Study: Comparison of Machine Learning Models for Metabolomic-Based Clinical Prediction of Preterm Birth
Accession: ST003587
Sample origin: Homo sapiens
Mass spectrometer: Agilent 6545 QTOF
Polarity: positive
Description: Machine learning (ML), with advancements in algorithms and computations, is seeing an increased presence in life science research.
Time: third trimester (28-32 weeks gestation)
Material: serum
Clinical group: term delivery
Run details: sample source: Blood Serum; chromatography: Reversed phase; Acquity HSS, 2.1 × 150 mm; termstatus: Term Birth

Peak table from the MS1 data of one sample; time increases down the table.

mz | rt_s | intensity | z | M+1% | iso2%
516.282 | 331 | 5.2e2 | - | - | -
567.333 | 332 | 2.2e3 | 1 | 23 | -
233.138 | 332 | 7.9e2 | - | - | -
277.101 | 332 | 7.8e2 | - | - | -
223.093 | 332 | 1.2e3 | - | - | -
156.559 | 332 | 7.4e2 | - | - | -
309.165 | 332 | 5.0e2 | - | - | -
215.127 | 333 | 1.3e3 | - | - | -
497.307 | 333 | 6.5e2 | - | - | -
537.286 | 334 | 5.7e2 | - | - | -
329.155 | 334 | 5.5e2 | - | - | -
375.197 | 334 | 8.9e2 | 1 | 37 | -
154.122 | 334 | 5.3e2 | - | - | -
137.054 | 335 | 6.5e2 | - | - | -
160.991 | 335 | 2.1e3 | - | - | -
202.017 | 335 | 1.3e3 | - | - | -
208.034 | 335 | 9.4e2 | - | - | -
538.293 | 335 | 6.5e2 | - | - | -
225.146 | 335 | 6.5e2 | - | - | -
241.140 | 335 | 5.4e2 | - | - | -
269.135 | 335 | 2.0e3 | 1 | 15 | -
241.068 | 335 | 1.7e3 | - | - | -
283.150 | 335 | 1.5e3 | - | - | -
197.114 | 336 | 1.5e3 | - | - | -
239.125 | 336 | 1.1e3 | - | - | -
235.153 | 336 | 9.6e2 | - | - | -
101.059 | 336 | 1.0e3 | - | - | -
719.444 | 336 | 5.0e2 | - | - | -
450.274 | 336 | 1.6e3 | - | - | -
267.120 | 337 | 1.3e3 | - | - | -
281.098 | 337 | 1.3e3 | - | - | -
205.083 | 337 | 1.2e3 | - | - | -
351.110 | 337 | 7.0e2 | - | - | -
271.114 | 337 | 2.1e3 | - | - | -
245.174 | 337 | 7.5e2 | - | - | -
112.990 | 337 | 5.3e2 | - | - | -
249.109 | 338 | 2.6e3 | - | - | -
221.078 | 338 | 2.1e3 | - | - | -
235.092 | 338 | 1.8e3 | - | - | -
161.065 | 338 | 1.6e3 | - | - | -
208.130 | 338 | 7.8e2 | - | - | -
86.517 | 338 | 7.0e2 | - | - | -
611.359 | 338 | 1.2e3 | - | - | -
202.112 | 338 | 1.1e3 | - | - | -
238.141 | 338 | 1.0e3 | - | - | -
136.055 | 338 | 7.7e2 | - | - | -
345.187 | 338 | 7.0e2 | - | - | -
247.085 | 338 | 6.9e2 | - | - | -
212.098 | 338 | 5.9e2 | - | - | -
307.151 | 338 | 5.7e2 | - | - | -
377.046 | 338 | 5.2e2 | - | - | -
311.145 | 338 | 5.0e2 | - | - | -
99.080 | 338 | 3.0e3 | - | - | -
188.000 | 338 | 1.7e3 | - | - | -
465.199 | 338 | 1.6e3 | - | - | -
482.189 | 338 | 9.7e2 | - | - | -
217.081 | 338 | 9.2e2 | - | - | -
218.087 | 338 | 9.0e2 | - | - | -
223.048 | 338 | 6.1e2 | - | - | -
403.228 | 338 | 5.6e2 | - | - | -
112.028 | 338 | 5.4e2 | - | - | -
336.085 | 338 | 5.1e2 | - | - | -
292.070 | 338 | 3.2e3 | - | - | -
172.027 | 338 | 2.4e3 | - | - | -
419.224 | 338 | 1.3e3 | - | - | -
117.091 | 338 | 8.2e2 | - | - | -
156.068 | 338 | 8.1e2 | - | - | -
434.158 | 338 | 6.3e2 | - | - | -
293.135 | 338 | 5.1e2 | - | - | -
321.128 | 338 | 5.0e2 | - | - | -
71.085 | 339 | 1.2e3 | - | - | -
186.221 | 339 | 1.3e3 | - | - | -
177.088 | 340 | 2.4e3 | - | - | -
184.206 | 340 | 1.2e3 | - | - | -
142.122 | 340 | 1.1e3 | - | - | -
235.129 | 340 | 7.2e2 | - | - | -
167.117 | 340 | 6.4e2 | - | - | -
234.112 | 340 | 1.2e3 | - | - | -
122.096 | 341 | 5.6e2 | - | - | -
416.314 | 341 | 9.1e2 | - | - | -
164.104 | 341 | 5.2e2 | - | - | -
128.106 | 341 | 8.1e2 | - | - | -
181.120 | 342 | 7.2e2 | - | - | -
655.385 | 342 | 6.0e2 | - | - | -
475.206 | 343 | 6.0e2 | - | - | -
239.161 | 343 | 8.3e2 | - | - | -
207.159 | 343 | 1.1e3 | - | - | -
176.071 | 344 | 6.2e2 | - | - | -
192.065 | 344 | 5.5e2 | - | - | -
224.126 | 345 | 6.3e2 | - | - | -
253.140 | 346 | 1.1e3 | - | - | -
245.174 | 346 | 3.4e3 | 1 | 13 | -
153.127 | 346 | 1.3e3 | - | - | -
151.070 | 346 | 1.3e3 | - | - | -
227.164 | 346 | 7.4e2 | - | - | -
315.177 | 346 | 6.1e2 | - | - | -
69.994 | 346 | 5.1e2 | - | - | -
299.143 | 346 | 5.1e2 | - | - | -
355.125 | 346 | 1.5e3 | 1 | 19 | -
463.249 | 346 | 1.2e3 | - | - | -
301.117 | 346 | 6.6e2 | - | - | -
135.117 | 346 | 6.5e2 | - | - | -
186.956 | 346 | 5.1e2 | - | - | -
183.078 | 347 | 3.0e3 | - | - | -
195.099 | 347 | 1.8e3 | - | - | -
98.984 | 347 | 1.1e3 | - | - | -
361.203 | 347 | 6.5e2 | - | - | -
210.112 | 347 | 2.9e3 | - | - | -
310.200 | 347 | 7.1e2 | - | - | -
90.507 | 347 | 1.1e3 | - | - | -
357.187 | 348 | 2.5e3 | 1 | 18 | -
309.129 | 348 | 6.1e2 | - | - | -
241.140 | 349 | 1.5e3 | - | - | -
200.128 | 349 | 1.4e3 | - | - | -
249.109 | 349 | 1.4e3 | - | - | -
314.231 | 349 | 1.3e3 | - | - | -
507.276 | 349 | 7.5e2 | - | - | -
283.151 | 349 | 1.7e3 | - | - | -
136.056 | 349 | 1.5e3 | - | - | -
274.140 | 349 | 1.2e3 | - | - | -
327.176 | 349 | 1.1e3 | - | - | -
300.215 | 349 | 8.7e2 | - | - | -
251.088 | 349 | 5.5e2 | - | - | -
238.142 | 349 | 5.4e2 | - | - | -
311.145 | 350 | 2.9e3 | 1 | 19 | -
205.083 | 350 | 1.3e3 | - | - | -
246.130 | 350 | 1.1e3 | - | - | -
296.107 | 350 | 7.7e2 | - | - | -
155.038 | 350 | 2.7e3 | - | - | -
281.097 | 350 | 2.0e3 | - | - | -
403.228 | 350 | 1.4e3 | - | - | -
533.186 | 350 | 8.1e2 | - | - | -
314.147 | 350 | 6.3e2 | 2 | 49 | -
231.107 | 350 | 6.2e2 | - | - | -
334.137 | 350 | 5.8e2 | - | - | -
469.191 | 350 | 5.7e2 | - | - | -
202.113 | 351 | 3.4e3 | 2 | 37 | -
343.066 | 351 | 3.0e3 | - | - | -
188.000 | 351 | 2.6e3 | - | - | -
360.056 | 351 | 2.4e3 | - | - | -
229.075 | 351 | 2.0e3 | - | - | -
291.051 | 351 | 1.5e3 | - | - | -
313.147 | 351 | 1.3e3 | 2 | 39 | -
345.157 | 351 | 8.8e2 | - | - | -
190.000 | 351 | 8.7e2 | - | - | -
456.140 | 351 | 7.9e2 | - | - | -
220.085 | 351 | 7.0e2 | - | - | -
140.068 | 351 | 6.2e2 | - | - | -
341.190 | 351 | 5.6e2 | - | - | -
339.094 | 351 | 5.5e2 | - | - | -
382.038 | 351 | 5.5e2 | - | - | -
428.043 | 351 | 5.2e2 | - | - | -
411.053 | 351 | 5.1e2 | - | - | -
321.121 | 351 | 3.4e3 | 1 | 13 | -
223.048 | 351 | 2.5e3 | - | - | -
235.092 | 351 | 2.4e3 | - | - | -
107.966 | 351 | 2.4e3 | - | - | -
219.088 | 351 | 1.9e3 | 2 | 27 | -
377.046 | 351 | 1.4e3 | - | - | -
117.091 | 351 | 1.3e3 | - | - | -
324.134 | 351 | 1.1e3 | 2 | 47 | -
327.142 | 351 | 8.2e2 | - | - | -
243.940 | 351 | 7.0e2 | - | - | -
331.617 | 351 | 6.5e2 | 2 | 68 | -
550.176 | 351 | 6.4e2 | - | - | -
263.057 | 351 | 5.5e2 | - | - | -
337.093 | 351 | 2.7e3 | - | - | -
419.194 | 351 | 2.3e3 | 1 | 19 | -
297.061 | 351 | 1.8e3 | - | - | -
455.170 | 351 | 1.0e3 | - | - | -
432.163 | 351 | 5.8e2 | - | - | -
567.166 | 351 | 4.9e2 | - | - | -
276.083 | 352 | 2.4e3 | - | - | -
259.102 | 352 | 4.9e2 | - | - | -
203.112 | 352 | 7.8e2 | - | - | -
375.234 | 352 | 3.5e3 | 1 | 15 | -
112.990 | 352 | 8.0e2 | - | - | -
581.349 | 353 | 3.4e3 | - | - | -
196.131 | 353 | 1.2e3 | - | - | -
156.050 | 353 | 4.9e2 | - | - | -
329.192 | 353 | 1.6e3 | 1 | 19 | -
156.068 | 353 | 1.2e3 | - | - | -
237.109 | 353 | 1.0e3 | - | - | -
281.135 | 353 | 7.6e2 | - | - | -
172.028 | 354 | 3.1e3 | - | - | -
161.065 | 354 | 1.8e3 | - | - | -
259.151 | 354 | 5.1e2 | - | - | -
239.125 | 354 | 2.6e3 | - | - | -
71.085 | 354 | 1.7e3 | - | - | -
265.103 | 354 | 9.4e2 | - | - | -
251.124 | 354 | 8.5e2 | - | - | -
290.043 | 354 | 7.6e2 | - | - | -
582.352 | 355 | 8.7e2 | - | - | -
86.517 | 355 | 6.5e2 | - | - | -
123.080 | 355 | 9.2e2 | - | - | -
156.138 | 355 | 6.2e2 | - | - | -
263.127 | 355 | 4.9e2 | - | - | -
355.125 | 356 | 2.4e3 | 1 | 14 | -
229.141 | 356 | 1.7e3 | - | - | -
279.155 | 356 | 7.6e2 | - | - | -
207.099 | 356 | 2.8e3 | - | - | -
273.167 | 356 | 1.7e3 | - | - | -
179.104 | 356 | 1.7e3 | - | - | -
374.214 | 356 | 1.2e3 | - | - | -
551.302 | 356 | 8.6e2 | - | - | -
301.117 | 356 | 6.2e2 | - | - | -
245.174 | 356 | 6.1e2 | - | - | -
626.378 | 357 | 5.2e2 | - | - | -
223.130 | 358 | 1.9e3 | - | - | -
152.016 | 358 | 1.0e3 | - | - | -
625.375 | 358 | 2.2e3 | - | - | -
327.176 | 358 | 1.5e3 | - | - | -
287.182 | 359 | 1.4e3 | - | - | -
195.099 | 359 | 1.6e3 | - | - | -
139.112 | 359 | 1.2e3 | - | - | -
157.122 | 359 | 6.9e2 | - | - | -
144.138 | 359 | 2.1e3 | - | - | -
209.078 | 359 | 1.2e3 | - | - | -
219.097 | 359 | 6.9e2 | - | - | -
224.126 | 360 | 5.6e2 | - | - | -
595.327 | 360 | 7.2e2 | - | - | -
240.099 | 360 | 5.0e2 | - | - | -
669.401 | 361 | 1.1e3 | 1 | 32 | -
346.195 | 361 | 9.4e2 | - | - | -
288.216 | 361 | 5.8e2 | - | - | -
280.018 | 362 | 1.1e3 | - | - | -
295.151 | 362 | 9.0e2 | - | - | -
149.023 | 362 | 8.3e2 | - | - | -
464.290 | 363 | 1.2e3 | - | - | -
271.150 | 363 | 1.7e3 | - | - | -
142.122 | 363 | 5.1e2 | - | - | -
203.104 | 363 | 2.0e3 | - | - | -
108.051 | 364 | 8.5e2 | - | - | -
295.189 | 364 | 7.1e2 | - | - | -
257.135 | 364 | 5.0e2 | - | - | -
101.095 | 364 | 5.2e2 | - | - | -
223.093 | 365 | 7.4e2 | - | - | -
128.564 | 365 | 5.9e2 | - | - | -
177.148 | 365 | 1.3e3 | - | - | -
309.130 | 365 | 1.2e3 | - | - | -
368.208 | 365 | 1.1e3 | 2 | 41 | -
261.102 | 365 | 9.9e2 | - | - | -
247.153 | 365 | 1.8e3 | - | - | -
143.054 | 365 | 1.2e3 | - | - | -
313.161 | 365 | 1.1e3 | - | - | -
713.427 | 365 | 5.7e2 | - | - | -
291.117 | 366 | 2.0e3 | - | - | -
285.101 | 366 | 9.8e2 | - | - | -
163.567 | 366 | 2.0e3 | 2 | 18 | -
239.161 | 366 | 1.5e3 | - | - | -
317.192 | 366 | 1.1e3 | - | - | -
244.025 | 366 | 5.9e2 | - | - | -
508.316 | 367 | 1.4e3 | - | - | -
390.221 | 367 | 8.9e2 | - | - | -
239.088 | 367 | 6.7e2 | - | - | -
287.145 | 367 | 5.5e2 | - | - | -
283.151 | 368 | 2.9e3 | 1 | 21 | -
255.119 | 368 | 1.3e3 | - | - | -
271.149 | 368 | 1.8e3 | - | - | -
225.110 | 368 | 9.6e2 | - | - | -
433.239 | 369 | 5.7e2 | - | - | -
202.099 | 369 | 1.1e3 | - | - | -
315.176 | 369 | 5.1e2 | - | - | -
339.176 | 370 | 6.1e2 | - | - | -
285.095 | 371 | 2.6e3 | - | - | -
211.094 | 372 | 2.1e3 | - | - | -
125.096 | 372 | 5.4e2 | - | - | -
347.158 | 372 | 5.0e2 | - | - | -
296.147 | 372 | 5.0e2 | - | - | -
303.119 | 372 | 1.5e3 | - | - | -
233.075 | 372 | 9.3e2 | - | - | -
134.546 | 372 | 8.1e2 | - | - | -
412.234 | 372 | 8.0e2 | 2 | 44 | -
227.059 | 372 | 5.3e2 | - | - | -
325.161 | 373 | 6.2e2 | - | - | -
361.218 | 374 | 7.1e2 | - | - | -
417.244 | 374 | 4.9e2 | - | - | -
302.231 | 374 | 1.1e3 | - | - | -
477.265 | 374 | 8.0e2 | - | - | -
233.114 | 374 | 7.3e2 | - | - | -
434.247 | 374 | 6.7e2 | - | - | -
357.187 | 375 | 2.4e3 | 1 | 16 | -
236.128 | 375 | 6.1e2 | - | - | -
239.161 | 375 | 2.1e3 | - | - | -
241.140 | 375 | 1.4e3 | - | - | -
221.114 | 376 | 3.5e3 | 1 | 13 | -
341.192 | 376 | 1.0e3 | - | - | -
180.048 | 376 | 8.5e2 | - | - | -
305.134 | 376 | 5.2e2 | - | - | -
197.078 | 377 | 1.5e3 | - | - | -
596.368 | 377 | 1.1e3 | 1 | 28 | -
237.109 | 377 | 2.1e3 | 1 | 14 | -
293.171 | 377 | 7.8e2 | - | - | -
521.291 | 377 | 7.7e2 | - | - | -
183.149 | 377 | 6.7e2 | - | - | -
456.260 | 377 | 5.0e2 | - | - | -
144.138 | 378 | 2.0e3 | - | - | -
225.146 | 378 | 7.1e2 | - | - | -
249.109 | 378 | 1.1e3 | - | - | -
267.120 | 379 | 2.8e3 | - | - | -
639.391 | 379 | 3.4e3 | 1 | 26 | -
105.033 | 379 | 1.2e3 | - | - | -
291.119 | 379 | 6.9e2 | - | - | -
302.031 | 380 | 5.4e2 | - | - | -
223.093 | 380 | 6.6e2 | - | - | -
311.181 | 380 | 5.0e2 | - | - | -
261.109 | 381 | 1.9e3 | - | - | -
684.420 | 381 | 5.5e2 | - | - | -
565.317 | 381 | 8.3e2 | - | - | -
323.145 | 381 | 5.9e2 | - | - | -
405.244 | 381 | 5.3e2 | - | - | -
363.215 | 381 | 1.1e3 | - | - | -
117.069 | 381 | 5.9e2 | - | - | -
683.417 | 382 | 1.9e3 | - | - | -
235.130 | 382 | 1.5e3 | - | - | -
209.114 | 382 | 1.6e3 | - | - | -
353.704 | 382 | 5.5e2 | - | - | -
299.145 | 383 | 1.6e3 | - | - | -
208.074 | 383 | 8.7e2 | - | - | -
279.155 | 383 | 7.9e2 | - | - | -
399.176 | 383 | 6.8e2 | - | - | -
252.156 | 383 | 8.8e2 | - | - | -
353.203 | 383 | 1.5e3 | - | - | -
235.094 | 384 | 9.4e2 | - | - | -
609.344 | 384 | 7.9e2 | 1 | 30 | -
222.146 | 384 | 2.2e3 | - | - | -
265.140 | 384 | 1.0e3 | - | - | -
197.114 | 384 | 8.9e2 | - | - | -
375.717 | 384 | 6.6e2 | - | - | -
157.078 | 384 | 1.3e3 | - | - | -
357.187 | 385 | 3.5e3 | 1 | 16 | -
255.193 | 385 | 1.5e3 | - | - | -
177.006 | 385 | 6.9e2 | - | - | -
265.104 | 386 | 5.2e2 | - | - | -
337.161 | 386 | 2.7e3 | 1 | 15 | -
252.122 | 386 | 9.7e2 | - | - | -
727.442 | 386 | 9.5e2 | - | - | -
375.216 | 386 | 1.7e3 | - | - | -
122.096 | 386 | 1.7e3 | - | - | -
144.138 | 386 | 1.1e3 | - | - | -
329.155 | 386 | 8.1e2 | - | - | -
293.135 | 387 | 1.2e3 | - | - | -
105.033 | 387 | 5.0e2 | - | - | -
243.156 | 387 | 1.6e3 | - | - | -
293.194 | 387 | 5.2e2 | - | - | -
245.131 | 388 | 7.4e2 | - | - | -
397.229 | 388 | 1.7e3 | 2 | 42 | -
341.192 | 388 | 1.9e3 | - | - | -
653.369 | 388 | 6.2e2 | - | - | -
279.119 | 389 | 7.3e2 | - | - | -
433.275 | 389 | 2.0e3 | - | - | -
246.242 | 389 | 1.3e3 | - | - | -
241.177 | 389 | 8.7e2 | - | - | -
340.208 | 389 | 5.5e2 | - | - | -
419.242 | 390 | 1.5e3 | 2 | 42 | -
241.104 | 390 | 8.9e2 | - | - | -
192.107 | 390 | 5.2e2 | - | - | -
478.305 | 391 | 7.5e2 | - | - | -
214.143 | 391 | 6.7e2 | - | - | -
216.195 | 391 | 5.3e2 | - | - | -
339.177 | 391 | 8.7e2 | - | - | -
304.028 | 391 | 8.4e2 | - | - | -
107.085 | 391 | 6.7e2 | - | - | -
314.231 | 391 | 6.1e2 | - | - | -
302.031 | 392 | 1.4e3 | - | - | -
477.302 | 392 | 3.0e3 | - | - | -
441.255 | 392 | 1.2e3 | - | - | -
219.174 | 393 | 1.1e3 | - | - | -
61.007 | 393 | 1.0e3 | - | - | -
382.205 | 393 | 5.4e2 | - | - | -
238.148 | 393 | 5.3e2 | - | - | -
193.119 | 393 | 2.0e3 | - | - | -
432.255 | 393 | 1.4e3 | - | - | -
287.182 | 394 | 1.2e3 | - | - | -
291.119 | 394 | 8.0e2 | - | - | -
404.219 | 394 | 6.1e2 | - | - | -
294.167 | 394 | 6.3e2 | - | - | -
280.188 | 394 | 6.0e2 | - | - | -
219.099 | 394 | 5.7e2 | - | - | -
227.103 | 395 | 2.7e3 | 1 | 16 | -
121.089 | 395 | 2.5e3 | - | - | -
122.096 | 395 | 1.3e3 | - | - | -
463.269 | 395 | 8.2e2 | 2 | 54 | -
144.138 | 396 | 2.4e3 | - | - | -
263.125 | 396 | 1.9e3 | - | - | -
295.151 | 396 | 3.1e3 | 1 | 16 | -
387.234 | 396 | 1.4e3 | - | - | -
261.169 | 397 | 1.7e3 | 1 | 18 | -
305.133 | 397 | 1.2e3 | - | - | -
243.158 | 397 | 2.0e3 | - | - | -
170.575 | 397 | 1.3e3 | - | - | -
234.117 | 397 | 6.7e2 | - | - | -
150.062 | 397 | 6.1e2 | - | - | -
485.281 | 398 | 5.9e2 | - | - | -
263.161 | 398 | 2.4e3 | - | - | -
331.208 | 398 | 2.3e3 | 1 | 20 | -
214.143 | 398 | 9.7e2 | - | - | -
156.138 | 398 | 6.9e2 | - | - | -
401.167 | 400 | 2.2e3 | 1 | 18 | -
131.001 | 400 | 7.9e2 | - | - | -
